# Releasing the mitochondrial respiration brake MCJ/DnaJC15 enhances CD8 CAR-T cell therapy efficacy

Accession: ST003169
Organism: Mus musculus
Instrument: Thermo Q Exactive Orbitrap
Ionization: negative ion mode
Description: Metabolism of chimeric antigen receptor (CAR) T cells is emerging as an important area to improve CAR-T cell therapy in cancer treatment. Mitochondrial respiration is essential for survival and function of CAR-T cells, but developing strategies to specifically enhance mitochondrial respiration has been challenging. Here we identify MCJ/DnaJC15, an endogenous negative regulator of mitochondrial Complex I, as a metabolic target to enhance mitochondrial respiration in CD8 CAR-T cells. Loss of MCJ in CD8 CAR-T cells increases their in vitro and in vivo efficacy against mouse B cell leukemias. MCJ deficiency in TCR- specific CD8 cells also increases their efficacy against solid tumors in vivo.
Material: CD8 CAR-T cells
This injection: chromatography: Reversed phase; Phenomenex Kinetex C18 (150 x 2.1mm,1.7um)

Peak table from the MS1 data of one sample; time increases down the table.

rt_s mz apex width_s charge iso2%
122 483.300 2.8e5 2 - -
122 802.560 2.8e5 18 - -
122 205.123 2.0e5 16 - -
122 532.268 1.9e5 6 - -
122 692.414 1.3e5 3 - -
122 463.255 9.9e4 4 - -
122 770.460 9.7e4 3 - -
122 900.559 8.8e4 4 - -
122 343.213 5.4e5 5 1 -
122 291.160 4.5e5 4 - -
122 235.170 4.0e5 3 - -
122 873.533 3.6e5 14 - -
122 187.098 3.3e5 4 - -
122 916.555 1.9e5 12 - -
122 527.326 1.9e5 2 - -
122 313.202 1.7e5 6 - -
122 875.548 1.4e5 11 - -
122 279.160 1.4e5 7 - -
122 682.394 1.4e5 15 - -
122 479.284 1.3e5 2 - -
122 686.404 1.3e5 4 - -
122 371.226 1.1e5 5 - -
122 709.413 9.8e4 2 - -
122 829.459 8.7e4 2 - -
123 758.498 5.4e5 12 1 -
123 401.302 4.2e5 4 1 -
123 193.123 3.5e5 4 - -
123 888.559 3.4e5 15 - -
123 237.113 3.2e5 5 - -
123 761.517 3.1e5 10 - -
123 790.503 2.7e5 11 - -
123 419.229 2.6e5 13 - -
123 226.117 2.6e5 4 - -
123 223.098 2.2e5 21 - -
123 930.571 2.1e5 14 - -
123 906.565 1.9e5 13 - -
123 809.517 1.6e5 15 - -
123 480.310 1.4e5 6 - -
123 571.352 1.3e5 2 - -
123 709.449 1.3e5 11 - -
